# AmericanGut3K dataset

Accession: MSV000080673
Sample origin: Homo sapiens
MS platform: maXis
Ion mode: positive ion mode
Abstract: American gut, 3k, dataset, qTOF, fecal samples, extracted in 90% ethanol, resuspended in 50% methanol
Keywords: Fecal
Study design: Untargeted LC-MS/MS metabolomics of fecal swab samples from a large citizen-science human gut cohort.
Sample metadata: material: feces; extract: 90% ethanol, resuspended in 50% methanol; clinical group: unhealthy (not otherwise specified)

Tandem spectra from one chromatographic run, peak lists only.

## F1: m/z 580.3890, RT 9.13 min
580.385 100
578.414 14
577.915 9
283.260 17
255.232 23
228.204 9
227.201 31
186.125 4
175.131 5
99.080 4

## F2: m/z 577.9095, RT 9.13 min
577.912 15
576.379 12
575.435 13
575.377 27
283.263 20
255.229 64
233.173 15
227.201 100
175.132 27
117.091 52

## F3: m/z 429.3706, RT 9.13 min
429.375 100
427.296 24
411.386 10
380.723 11
273.220 10
219.137 13
205.129 17
167.065 18
165.091 23
109.099 16

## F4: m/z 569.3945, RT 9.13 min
566.568 100
311.314 77
310.312 38
299.306 16
283.282 33
282.278 49
255.230 46
227.198 25
175.129 17
117.091 40

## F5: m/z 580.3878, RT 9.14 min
580.388 100
578.415 22
577.913 22
283.260 12
255.231 31
228.197 9
227.201 25
199.166 6
175.135 10
117.091 9

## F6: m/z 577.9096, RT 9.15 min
577.901 88
575.379 69
255.232 100
244.169 40
233.172 54
228.201 40
227.204 97
215.150 38
199.171 31
117.090 83

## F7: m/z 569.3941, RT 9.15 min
566.569 100
311.314 32
310.312 40
283.285 64
282.280 30
255.233 26
233.173 21
227.200 22
175.131 30
117.092 21

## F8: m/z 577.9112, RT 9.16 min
577.909 19
575.374 32
255.231 71
233.174 28
227.198 31
215.147 21
186.125 21
175.129 24
117.090 100
99.080 14

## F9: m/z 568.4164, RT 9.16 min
566.576 35
565.566 75
327.337 18
311.318 19
310.311 100
309.325 19
299.305 15
283.281 37
282.279 69
117.089 15

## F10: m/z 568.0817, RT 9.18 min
566.567 55
565.568 100
327.339 23
311.314 36
310.310 87
309.325 19
299.301 22
283.282 30
282.279 98
117.092 20

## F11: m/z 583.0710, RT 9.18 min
581.449 18
580.886 54
580.390 100
311.313 14
283.262 43
255.227 13
244.185 17
215.140 15
186.123 34
117.090 39

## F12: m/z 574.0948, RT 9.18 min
572.420 17
571.415 53
233.170 17
227.200 32
193.143 14
186.125 40
175.132 49
146.109 17
117.091 100
81.028 15

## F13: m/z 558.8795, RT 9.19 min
558.878 51
557.368 14
556.396 28
367.355 17
255.236 61
228.205 17
227.200 69
203.126 17
171.139 21
124.087 100

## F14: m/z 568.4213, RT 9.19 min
566.571 32
565.566 66
327.339 16
311.316 26
310.310 68
283.279 24
282.279 100
281.296 20
175.132 24
117.090 19

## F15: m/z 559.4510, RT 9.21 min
557.371 4
556.523 3
556.363 3
367.360 5
229.204 4
228.202 12
227.200 100
199.173 3
124.087 20
87.042 3

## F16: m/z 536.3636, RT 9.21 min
536.365 100
367.354 33
284.265 24
283.264 39
282.276 52
255.228 39
227.202 34
198.908 56
184.932 25
98.981 26

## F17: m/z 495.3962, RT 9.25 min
495.398 3
457.344 10
436.364 7
435.360 21
267.172 17
255.235 4
187.036 4
169.190 3
116.996 9
98.983 100

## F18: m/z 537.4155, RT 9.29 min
537.414 100
299.308 11
283.261 8
282.278 26
276.155 5
198.911 9
123.121 5
101.070 6
98.984 7
87.044 9

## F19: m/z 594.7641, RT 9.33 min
576.580 21
310.313 31
302.706 23
233.174 32
203.129 20
186.129 22
175.131 100
117.089 46
99.080 20
87.044 36

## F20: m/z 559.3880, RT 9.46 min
557.537 17
557.386 17
556.541 28
556.379 22
530.475 18
529.530 17
515.322 19
497.438 17
125.086 22
124.087 100

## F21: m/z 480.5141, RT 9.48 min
480.517 100
478.427 7
465.372 6
437.375 6
298.310 6
228.214 6
199.149 6
116.993 12
98.981 44
87.042 10

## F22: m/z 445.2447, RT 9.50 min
445.240 100
443.334 15
443.293 21
430.219 8
429.084 8
402.376 12
399.231 18
177.160 9
118.085 8
91.046 8

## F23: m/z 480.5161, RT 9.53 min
480.517 100
364.756 4
360.331 5
268.178 9
256.256 5
227.205 8
125.123 3
116.991 4
114.950 3
98.981 10

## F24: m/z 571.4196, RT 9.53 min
571.418 100
569.404 15
569.308 16
568.386 12
387.207 9
249.262 13
157.116 10
143.103 11
101.063 11
89.027 12

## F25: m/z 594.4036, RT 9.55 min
594.402 100
592.429 10
591.927 26
333.190 9
311.297 16
310.308 13
255.229 23
227.199 20
89.056 8
87.044 8

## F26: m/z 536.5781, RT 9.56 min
536.580 100
534.357 9
533.366 7
518.506 7
479.344 7
299.301 10
282.279 26
281.295 18
100.077 10
98.983 9

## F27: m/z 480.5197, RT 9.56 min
480.514 100
284.263 6
269.191 10
256.264 11
241.209 5
228.231 6
124.929 5
123.118 7
98.982 29
87.046 7

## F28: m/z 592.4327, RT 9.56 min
589.444 23
310.316 86
283.270 21
255.231 80
255.202 18
227.203 100
191.127 29
125.107 20
117.089 25
89.057 32

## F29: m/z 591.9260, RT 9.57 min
591.932 67
590.355 45
588.424 42
537.797 31
311.285 33
310.306 46
283.264 100
255.232 96
228.208 33
227.202 76

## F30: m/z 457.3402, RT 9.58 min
457.346 100
455.322 6
455.207 4
409.428 5
328.941 7
242.083 7
188.159 6

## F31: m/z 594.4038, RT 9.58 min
594.406 100
592.432 13
591.926 12
591.462 7
311.292 11
310.309 6
283.264 15
255.234 11
227.198 10
87.043 6

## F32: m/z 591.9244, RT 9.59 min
591.928 48
589.439 20
589.355 33
558.764 18
433.310 15
311.296 15
283.261 100
255.231 47
227.202 68
199.168 16

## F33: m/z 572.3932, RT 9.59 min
572.393 100
570.430 17
569.305 17
534.351 14
304.945 14
284.301 13
283.259 19
255.238 31
227.200 41
127.068 13

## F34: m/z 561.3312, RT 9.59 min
559.511 15
559.384 100
559.299 14
457.275 10
283.263 10
282.276 18
188.108 10
125.087 9
124.087 84
87.043 14

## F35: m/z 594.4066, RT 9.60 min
594.403 100
592.434 13
591.924 18
311.282 8
310.314 9
283.257 16
255.232 7
227.204 7
199.159 6
158.116 8

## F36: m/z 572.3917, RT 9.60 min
572.392 100
570.548 27
570.421 15
569.409 14
554.549 14
552.545 14
527.364 16
283.271 22
281.214 14
227.199 58

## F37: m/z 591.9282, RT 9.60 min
590.336 31
589.407 31
588.896 90
578.462 37
531.333 33
433.290 47
311.291 100
284.273 36
283.265 95
227.204 77

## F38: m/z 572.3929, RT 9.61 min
572.390 100
570.546 15
570.418 19
569.918 10
569.477 10
569.400 11
552.499 10
304.938 9
284.276 10
227.201 38

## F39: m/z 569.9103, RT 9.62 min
569.914 35
567.472 21
567.431 27
283.267 20
282.277 35
267.158 21
241.218 19
227.202 100
165.142 21
95.085 21

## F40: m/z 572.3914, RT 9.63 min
572.383 100
570.543 26
570.417 36
570.331 20
569.482 24
569.390 27
553.404 18
375.202 20
227.201 41
125.129 16

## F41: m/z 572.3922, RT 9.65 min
572.399 100
570.550 22
570.483 24
570.432 26
569.407 16
568.239 17
283.264 26
281.307 17
266.288 17
227.203 30

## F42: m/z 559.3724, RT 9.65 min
559.380 100
557.386 13
516.329 8
515.325 12
419.774 9
267.169 10
261.122 8
126.082 8
124.087 46
87.042 12

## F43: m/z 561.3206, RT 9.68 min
561.326 100
559.385 88
515.314 7
353.336 6
329.004 7
327.334 7
313.188 6
310.309 9
282.277 8
124.087 21

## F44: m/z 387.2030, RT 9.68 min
385.250 100
371.228 38
369.398 41
339.344 26

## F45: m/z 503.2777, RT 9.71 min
503.283 100
501.324 18
501.020 8
500.359 6
304.064 10
281.293 6
263.180 11
211.198 7
179.187 10
168.072 6

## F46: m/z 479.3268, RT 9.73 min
479.324 94
435.360 11
329.168 10
291.116 7
267.176 44
145.123 8
116.994 17
98.982 100
85.102 8
80.972 8

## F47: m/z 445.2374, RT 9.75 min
445.241 100
443.311 44
439.847 7
399.229 17
332.189 8
283.146 5
209.188 6
181.951 5
132.025 7

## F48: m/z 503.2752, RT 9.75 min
503.282 100
499.236 5
481.237 7
457.272 12
428.227 4
335.260 4
326.211 4
247.161 4

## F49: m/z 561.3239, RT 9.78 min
561.324 86
559.523 11
559.383 100
310.306 13
283.267 9
282.279 12
255.228 25
227.198 20
153.086 9
89.058 9

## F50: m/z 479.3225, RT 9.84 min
479.320 100
477.284 5
436.363 14
311.147 11
285.302 5
267.170 7
255.232 5
124.923 9
116.996 5
98.983 61

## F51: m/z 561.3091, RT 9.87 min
559.522 8
559.379 100
513.378 6
457.273 5
281.300 5
165.083 6
148.117 6
128.108 5
124.087 14
87.044 6

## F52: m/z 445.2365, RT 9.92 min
445.238 100
443.336 21
443.292 8
443.246 7
417.247 9
399.235 11
342.123 6
291.815 6
163.111 6
159.107 6

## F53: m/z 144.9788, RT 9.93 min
144.980 40
131.957 11
124.447 5
121.967 100

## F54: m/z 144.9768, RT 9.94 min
131.961 16
121.966 100

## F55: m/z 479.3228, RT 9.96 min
479.320 100
284.268 8
283.268 8
267.173 17
200.188 10
170.153 8
142.947 8
124.939 22
116.996 11
98.983 47

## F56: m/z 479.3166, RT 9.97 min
456.325 17
435.348 31
417.342 17
364.165 20
329.166 18
238.159 17
201.059 17
181.038 21
137.057 23
98.983 100

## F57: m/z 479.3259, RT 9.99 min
479.324 100
476.270 5
435.373 6
311.140 4
223.009 4
174.990 4
124.938 9
109.106 6
99.115 5
98.986 17

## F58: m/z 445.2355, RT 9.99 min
443.416 27
443.328 100
443.257 22
400.232 18
341.194 20
283.157 36
208.912 21
207.201 24
117.967 41

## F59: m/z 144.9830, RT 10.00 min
144.981 60
131.960 28
121.965 100
117.972 6
116.967 4
85.912 8

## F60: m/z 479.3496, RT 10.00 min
444.737 31
311.287 13
311.133 42
283.255 18
267.173 25
209.162 17
193.909 19
116.994 16
98.984 100
85.105 23
